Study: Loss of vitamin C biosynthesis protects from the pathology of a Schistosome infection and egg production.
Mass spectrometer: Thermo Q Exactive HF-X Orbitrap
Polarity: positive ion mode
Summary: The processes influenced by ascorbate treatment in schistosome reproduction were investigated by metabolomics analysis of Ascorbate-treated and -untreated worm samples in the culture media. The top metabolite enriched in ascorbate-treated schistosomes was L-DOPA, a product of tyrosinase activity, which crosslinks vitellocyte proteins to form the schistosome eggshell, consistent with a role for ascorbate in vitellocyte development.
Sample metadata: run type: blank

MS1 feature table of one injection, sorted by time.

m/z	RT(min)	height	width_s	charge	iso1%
82.065	1.10	1.4e6	15	-	-
251.200	1.10	1.2e6	7	-	-
141.127	1.10	1.0e6	8	-	-
207.101	1.10	1.0e6	15	-	-
415.174	1.10	1.0e6	7	-	-
373.176	1.12	1.5e6	7	-	-
445.312	1.12	1.5e6	5	-	-
161.132	1.12	1.5e6	10	-	-
163.148	1.12	1.5e6	14	-	-
311.294	1.12	1.5e6	5	-	-
360.237	1.12	1.4e6	10	-	-
355.153	1.12	1.4e6	6	-	-
265.179	1.12	1.3e6	5	-	-
499.373	1.12	1.2e6	12	-	-
107.559	1.12	1.1e6	6	-	-
145.122	1.14	1.5e6	10	-	-
253.143	1.14	1.5e6	7	-	-
519.318	1.14	1.5e6	10	-	-
236.140	1.14	1.3e6	11	-	-
741.978	1.14	1.3e6	7	-	-
283.226	1.14	1.3e6	6	-	-
488.357	1.14	1.3e6	9	-	-
675.437	1.14	1.3e6	9	-	-
225.184	1.14	1.3e6	11	-	-
352.357	1.14	1.2e6	8	-	-
763.491	1.14	1.1e6	7	-	-
274.200	1.14	1.1e6	14	-	-
380.227	1.14	9.4e5	8	-	-
185.117	1.16	1.4e6	14	-	-
129.054	1.16	1.4e6	8	-	-
420.237	1.16	1.4e6	9	-	-
191.143	1.16	1.3e6	10	-	-
143.106	1.16	1.3e6	8	-	-
279.231	1.16	1.3e6	9	-	-
177.127	1.16	1.3e6	15	-	-
125.059	1.16	1.3e6	15	-	-
344.242	1.16	1.3e6	6	-	-
77.829	1.16	1.3e6	16	-	-
191.106	1.16	1.2e6	7	-	-
173.132	1.16	1.2e6	6	-	-
256.154	1.16	1.1e6	8	-	-
235.145	1.16	1.1e6	8	-	-
373.164	1.16	1.0e6	7	-	-
285.169	1.16	1.0e6	11	-	-
388.341	1.16	1.0e6	9	-	-
325.273	1.16	1.0e6	7	-	-
300.471	1.16	9.8e5	20	-	-
249.184	1.16	9.4e5	7	-	-
77.852	1.16	8.3e5	16	-	-
310.309	1.16	7.6e5	6	-	-
300.470	1.17	1.5e6	15	-	-
309.205	1.17	1.5e6	8	-	-
223.132	1.17	1.4e6	11	-	-
92.057	1.17	1.4e6	9	-	-
244.117	1.17	1.3e6	7	-	-
272.221	1.17	1.3e6	8	-	-
179.143	1.17	1.2e6	11	-	-
137.059	1.17	1.2e6	11	-	-
213.098	1.17	1.1e6	11	-	-
159.080	1.17	1.0e6	12	-	-
232.154	1.19	1.4e6	8	-	-
316.193	1.19	1.1e6	9	-	-
196.141	1.19	1.1e6	12	-	-
213.111	1.19	1.0e6	8	-	-
758.567	1.19	8.8e5	7	-	-
85.028	1.21	1.6e6	7	-	-
260.149	1.21	1.5e6	12	-	-
214.179	1.21	1.5e6	9	-	-
314.195	1.21	1.1e6	8	-	-
336.201	1.23	1.5e6	12	-	-
274.083	1.23	1.4e6	9	-	-
441.151	1.23	1.4e6	11	-	-
740.462	1.23	1.4e6	9	-	-
760.582	1.23	1.1e6	6	-	-
224.185	1.23	1.1e6	6	-	-
251.184	1.23	1.0e6	6	-	-
133.085	1.23	1.0e6	8	-	-
152.106	1.23	8.8e5	8	-	-
86.060	1.23	8.1e5	9	-	-
371.100	1.23	7.4e5	7	-	-
261.109	1.25	1.4e6	7	-	-
154.122	1.25	1.4e6	8	-	-
609.307	1.25	1.3e6	6	-	-
228.122	1.25	9.6e5	9	-	-
100.075	1.25	7.5e5	9	-	-
760.460	1.27	1.5e6	9	-	-
594.373	1.27	1.3e6	5	-	-
164.107	1.27	1.3e6	8	-	-
212.128	1.27	1.2e6	8	-	-
125.036	1.27	1.1e6	6	-	-
409.182	1.29	1.5e6	6	-	-
156.102	1.29	1.5e6	12	-	-
362.216	1.29	1.5e6	7	-	-
321.130	1.29	1.0e6	3	-	-
130.086	1.29	1.0e6	12	-	-
185.128	1.29	9.0e5	3	-	-
98.060	1.31	1.2e6	3	-	-
112.075	1.31	8.8e5	11	-	-
124.087	1.32	1.3e6	5	-	-
162.112	1.32	1.1e6	8	-	-
227.175	1.32	5.7e5	6	-	-
190.144	1.32	4.6e5	5	-	-
219.134	1.32	4.0e5	5	-	-
215.139	1.32	3.2e5	5	-	-
235.118	1.36	1.3e6	11	-	-
90.091	1.36	9.4e5	16	-	-
125.071	1.36	5.4e5	8	-	-
165.051	1.36	3.5e5	17	-	-
150.112	1.36	3.3e5	7	-	-
126.055	1.36	2.7e5	14	-	-
154.086	1.36	1.5e5	10	-	-
166.090	1.38	5.5e5	5	-	-
72.081	1.38	4.0e5	12	-	-
102.055	1.38	2.1e5	11	-	-
268.103	1.40	3.0e5	22	-	-
568.455	1.40	2.6e5	5	-	-
429.087	1.40	2.6e5	36	-	-
166.047	1.40	2.1e5	10	-	-
610.182	1.40	2.0e5	14	-	-
127.086	1.40	2.0e5	20	-	-
232.190	1.40	1.6e5	13	-	-
316.108	1.40	1.5e5	23	-	-
445.232	1.42	9.6e5	27	-	-
186.123	1.42	5.7e5	17	-	-
313.142	1.42	2.6e5	12	-	-
329.157	1.42	2.6e5	11	-	-
70.065	1.42	2.3e5	11	-	-
358.221	1.42	1.8e5	19	-	-
246.206	1.42	1.7e5	9	-	-
103.054	1.42	1.4e5	11	-	-
136.061	1.44	1.2e6	53	-	-
109.076	1.44	2.1e5	16	-	-
300.202	1.46	2.6e5	7	-	-
346.221	1.46	1.5e5	25	-	-
313.161	1.46	1.5e5	13	-	-
313.273	1.46	1.1e5	10	-	-
445.118	1.48	4.6e5	36	-	-
332.330	1.48	2.2e5	22	-	-
159.112	1.48	1.9e5	11	-	-
248.058	1.48	1.5e5	20	-	-
446.235	1.50	2.8e5	24	-	-
166.090	1.50	2.7e5	26	-	-
541.428	1.50	1.5e5	30	-	-
227.200	1.50	1.1e5	15	-	-
77.828	1.50	1.1e5	6	-	-
198.087	1.51	2.5e5	13	-	-
243.684	1.51	1.8e5	19	-	-
304.299	1.51	1.8e5	24	-	-
721.505	1.51	1.5e5	17	-	-
143.081	1.51	1.3e5	13	-	-
413.175	1.51	9.9e4	15	-	-
569.459	1.51	8.9e4	9	-	-
118.065	1.53	7.6e5	6	-	-
316.216	1.53	3.6e5	11	-	-
353.116	1.53	3.4e5	25	-	-
432.237	1.53	3.4e5	22	-	-
639.310	1.53	2.3e5	16	-	-
355.069	1.53	1.8e5	20	-	-
92.057	1.53	1.5e5	24	-	-
147.116	1.53	1.4e5	15	-	-
583.474	1.53	1.2e5	19	-	-
144.065	1.53	1.1e5	7	-	-
139.058	1.53	9.1e4	16	-	-
458.346	1.53	8.1e4	6	-	-
372.273	1.53	7.7e4	9	-	-
419.314	1.55	1.7e5	22	-	-
75.044	1.55	1.6e5	28	-	-
220.117	1.55	1.4e5	10	-	-
463.145	1.55	1.4e5	13	-	-
165.127	1.57	1.6e5	13	-	-
284.120	1.57	1.3e5	22	-	-
132.080	1.57	1.3e5	16	-	-
161.132	1.57	8.4e4	14	-	-
300.216	1.59	2.0e5	19	-	-
156.042	1.59	1.9e5	10	-	-
469.443	1.59	1.6e5	16	-	-
253.179	1.59	1.4e5	10	-	-
85.028	1.59	1.3e5	6	-	-
166.082	1.61	2.0e5	9	-	-
146.081	1.61	1.2e5	16	-	-
269.136	1.61	1.1e5	7	-	-
695.356	1.61	7.4e4	14	-	-
148.096	1.63	1.1e5	8	-	-
80.948	1.63	6.6e4	7	-	-
203.183	1.65	2.1e5	16	-	-
286.200	1.65	1.4e5	19	-	-
396.330	1.65	1.2e5	6	-	-
112.050	1.65	8.3e4	6	-	-
131.070	1.65	8.1e4	10	-	-
166.091	1.67	2.5e5	7	-	-
402.178	1.67	1.7e5	33	-	-
246.206	1.67	1.0e5	8	-	-
184.096	1.67	9.1e4	8	-	-
166.082	1.69	2.3e5	9	-	-
129.066	1.69	1.1e5	5	-	-
214.180	1.69	7.2e4	10	-	-
164.106	1.69	5.9e4	7	-	-
194.117	1.70	1.2e5	28	-	-
418.221	1.70	1.2e5	32	-	-
420.331	1.70	9.5e4	16	-	-
